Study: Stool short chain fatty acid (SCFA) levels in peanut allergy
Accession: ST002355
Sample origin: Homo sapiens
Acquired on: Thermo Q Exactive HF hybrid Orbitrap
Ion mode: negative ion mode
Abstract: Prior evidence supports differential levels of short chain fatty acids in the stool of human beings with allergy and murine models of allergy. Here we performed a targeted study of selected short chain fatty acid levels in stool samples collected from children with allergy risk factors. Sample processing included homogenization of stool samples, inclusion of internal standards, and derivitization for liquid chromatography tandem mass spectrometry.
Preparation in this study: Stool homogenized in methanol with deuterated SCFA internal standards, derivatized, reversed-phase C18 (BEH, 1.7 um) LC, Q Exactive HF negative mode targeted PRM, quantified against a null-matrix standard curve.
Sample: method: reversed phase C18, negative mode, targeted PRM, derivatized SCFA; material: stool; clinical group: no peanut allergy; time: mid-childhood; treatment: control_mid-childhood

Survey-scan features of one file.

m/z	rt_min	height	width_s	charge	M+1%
236.9121	6.30	4.2e3	11	-	-
336.1681	6.31	7.1e3	2	-	-
294.1290	6.31	1.7e4	3	-	-
296.0890	6.31	9.1e3	3	-	-
157.8716	6.31	7.7e3	3	-	-
265.8511	6.31	7.7e3	63	-	-
267.0464	6.31	4.5e3	24	-	-
285.9269	6.31	4.5e3	3	-	-
348.0841	6.31	4.3e3	2	-	-
239.1287	6.31	4.3e3	16	-	-
322.1523	6.32	1.8e4	2	-	-
191.9312	6.32	5.5e3	35	-	-
291.0738	6.32	5.5e3	2	-	-
323.0999	6.32	1.3e4	3	-	-
365.8893	6.32	7.5e3	6	-	-
344.1101	6.33	2.1e4	3	-	-
235.9901	6.33	8.9e3	4	-	-
174.9963	6.33	7.3e3	5	-	-
181.0156	6.33	5.5e3	5	-	-
347.1371	6.33	4.9e3	3	-	-
219.9310	6.33	4.9e3	38	-	-
249.0298	6.33	4.5e3	4	-	-
320.1181	6.33	4.0e3	2	-	-
412.0977	6.33	1.6e4	3	-	-
287.0788	6.33	1.3e4	3	-	-
437.0930	6.33	7.3e3	3	-	-
206.0568	6.33	6.4e3	3	-	-
298.1046	6.33	4.0e3	2	-	-
401.0718	6.34	1.3e4	3	-	-
207.9185	6.34	4.9e3	10	-	-
196.8942	6.34	4.6e3	12	-	-
387.1150	6.34	4.0e3	7	-	-
186.8874	6.34	4.5e3	1	-	-
155.9306	6.35	4.5e3	12	-	-
342.9478	6.35	4.0e3	3	-	-
393.1034	6.36	5.8e3	3	-	-
282.0734	6.36	2.4e4	3	-	-
362.1838	6.36	2.2e4	3	1	22
279.1101	6.36	7.8e3	3	-	-
396.0662	6.36	7.1e3	3	-	-
194.9882	6.36	4.3e3	25	-	-
157.8716	6.37	8.7e3	11	-	-
196.9214	6.37	7.8e3	64	-	-
174.9970	6.37	6.7e3	2	-	-
186.0014	6.37	5.3e3	62	-	-
193.9317	6.37	5.1e3	60	-	-
421.0465	6.37	7.0e3	4	-	-
314.8510	6.37	5.4e3	12	-	-
267.8482	6.37	5.2e3	62	-	-
337.1158	6.38	5.5e3	3	-	-
208.9606	6.38	4.2e3	17	-	-
451.1088	6.38	4.9e3	3	-	-
261.1346	6.39	6.3e3	25	-	-
316.8875	6.39	4.0e3	27	-	-
430.9286	6.39	4.5e3	35	-	-
190.9041	6.40	4.3e3	7	-	-
408.1894	6.40	3.9e3	2	-	-
377.8578	6.40	3.9e3	4	-	-
266.0785	6.40	2.6e4	4	1	16
235.9904	6.41	9.9e3	6	-	-
222.9834	6.41	5.1e3	29	-	-
271.0649	6.41	4.0e3	12	-	-
408.0665	6.41	5.7e3	2	-	-
323.9095	6.41	5.7e3	8	-	-
181.0157	6.41	5.5e3	6	-	-
198.9661	6.41	4.2e3	7	-	-
174.9963	6.42	7.4e3	4	-	-
249.0303	6.42	5.4e3	6	-	-
354.8962	6.42	4.4e3	25	-	-
316.8749	6.42	4.0e3	15	-	-
438.8742	6.42	3.9e3	18	-	-
388.1002	6.42	1.0e4	3	-	-
180.9229	6.42	8.5e3	17	-	-
327.8596	6.42	4.0e3	18	-	-
322.8870	6.42	7.1e3	40	-	-
298.9429	6.42	5.0e3	10	-	-
456.0878	6.42	4.8e3	2	-	-
276.9219	6.42	4.3e3	3	-	-
319.8880	6.42	4.1e3	20	-	-
439.0909	6.42	4.1e3	2	-	-
321.9118	6.42	3.8e3	4	-	-
341.9058	6.43	4.3e3	4	-	-
186.8875	6.43	3.8e3	5	-	-
191.1444	6.44	4.3e3	2	-	-
315.8640	6.44	4.3e3	17	-	-
196.9434	6.44	4.1e3	9	-	-
289.8904	6.44	4.1e3	2	-	-
160.9819	6.44	3.9e3	7	-	-
331.0816	6.45	7.5e3	3	-	-
304.9177	6.45	7.5e3	13	-	-
363.8762	6.45	3.9e3	6	-	-
310.0684	6.45	3.9e3	5	-	-
180.8120	6.45	3.8e3	2	-	-
362.1475	6.45	5.2e3	2	-	-
248.8909	6.45	5.2e3	13	-	-
459.1388	6.45	4.0e3	2	-	-
285.0804	6.46	1.1e4	18	-	-
176.8835	6.46	4.0e3	23	-	-
360.0454	6.46	7.1e3	3	-	-
159.8686	6.47	4.8e3	6	-	-
393.8499	6.47	4.4e3	12	-	-
322.8933	6.47	3.9e3	3	-	-
387.1149	6.47	3.9e3	8	-	-
369.8612	6.47	4.8e3	25	-	-
214.1072	6.47	4.4e3	34	-	-
176.9223	6.48	7.7e3	65	-	-
359.8529	6.48	4.0e3	15	-	-
327.0585	6.49	1.8e4	4	-	-
363.9597	6.49	7.7e3	3	-	-
439.1087	6.49	6.9e3	2	-	-
400.0379	6.49	6.0e3	2	-	-
295.8819	6.49	4.5e3	54	-	-
333.0538	6.49	4.5e3	2	-	-
311.8522	6.49	4.3e3	3	-	-
362.9514	6.49	2.4e4	4	-	-
364.9488	6.49	7.2e3	3	-	-
265.0598	6.49	4.3e3	2	-	-
193.9262	6.49	4.2e3	24	-	-
220.0725	6.50	1.0e4	4	-	-
300.0394	6.50	6.7e3	3	-	-
207.9184	6.50	4.5e3	5	-	-
168.9231	6.50	4.0e3	15	-	-
332.0503	6.50	2.5e4	3	-	-
379.0591	6.50	2.3e4	4	-	-
366.0404	6.50	1.2e4	4	-	-
361.9620	6.50	1.0e4	3	-	-
189.8884	6.50	3.9e3	23	-	-
284.9249	6.51	3.8e3	4	-	-
157.8710	6.52	7.7e3	4	-	-
365.8894	6.52	4.6e3	8	-	-
271.0648	6.52	3.9e3	4	-	-
164.0345	6.52	4.3e3	40	-	-
428.1941	6.52	4.0e3	2	-	-
235.9896	6.53	9.5e3	4	-	-
181.0152	6.53	5.8e3	4	-	-
210.9496	6.53	4.8e3	8	-	-
332.9323	6.53	4.7e3	19	-	-
420.8599	6.53	3.9e3	12	-	-
174.9959	6.53	7.2e3	6	-	-
249.0298	6.53	5.1e3	4	-	-
464.8789	6.53	4.7e3	30	-	-
287.9129	6.54	4.3e3	16	-	-
159.8686	6.54	4.0e3	18	-	-
274.9605	6.54	4.2e3	17	-	-
227.0383	6.55	5.8e3	4	-	-
180.8122	6.55	4.8e3	2	-	-
433.8370	6.55	4.3e3	11	-	-
236.0676	6.55	4.2e3	2	-	-
206.0568	6.56	2.4e4	3	-	-
291.1101	6.56	7.1e3	3	-	-
334.0815	6.56	6.3e3	3	-	-
405.1032	6.56	5.1e3	3	-	-
283.9295	6.56	3.9e3	1	-	-
266.0785	6.56	2.3e4	4	-	-
344.1102	6.56	1.4e4	3	-	-
395.9615	6.56	4.2e3	2	-	-
334.0660	6.56	3.9e3	2	-	-
257.1032	6.56	9.3e3	24	-	-
364.1995	6.56	5.8e3	2	-	-
204.9663	6.56	4.4e3	2	-	-
325.9067	6.56	4.3e3	7	-	-
255.8818	6.56	4.1e3	20	-	-
436.8775	6.57	6.5e3	62	-	-
336.0413	6.57	4.9e3	2	-	-
268.9072	6.57	4.2e3	7	-	-
368.0714	6.58	1.4e4	6	-	-
179.0343	6.58	7.3e3	4	-	-
392.0716	6.58	6.7e3	3	-	-
389.8918	6.58	4.1e3	4	-	-
194.9882	6.58	3.8e3	5	-	-
254.0783	6.58	9.1e3	7	-	-
323.9007	6.58	5.9e3	63	-	-
250.0834	6.59	6.2e3	3	-	-
278.0784	6.59	4.8e3	3	-	-
409.1370	6.60	6.8e3	3	-	-
209.8334	6.60	4.6e3	22	-	-
186.1130	6.60	4.0e3	4	-	-
239.1287	6.60	3.9e3	9	-	-
473.1543	6.61	5.1e3	2	-	-
336.9721	6.62	1.0e4	3	-	-
301.0793	6.62	8.4e3	3	-	-
306.0710	6.62	1.2e4	3	-	-
451.1088	6.62	8.0e3	2	-	-
274.0603	6.62	5.4e3	2	-	-
236.9121	6.62	4.2e3	14	-	-
243.9561	6.62	3.9e3	5	-	-
337.1158	6.63	1.6e4	2	-	-
334.9743	6.63	1.1e4	3	-	-
362.1475	6.63	4.3e3	2	-	-
342.8251	6.63	4.0e3	5	-	-
402.8992	6.63	3.9e3	4	-	-
242.8747	6.63	3.8e3	1	-	-
185.0813	6.64	9.5e3	65	-	-
180.9229	6.64	8.0e3	7	-	-
430.0871	6.64	1.1e4	3	-	-
280.0941	6.64	9.6e3	3	-	-
362.0998	6.64	9.0e3	3	-	-
316.0941	6.64	7.9e3	3	-	-
304.9178	6.64	6.7e3	8	-	-
268.0941	6.64	6.6e3	3	-	-
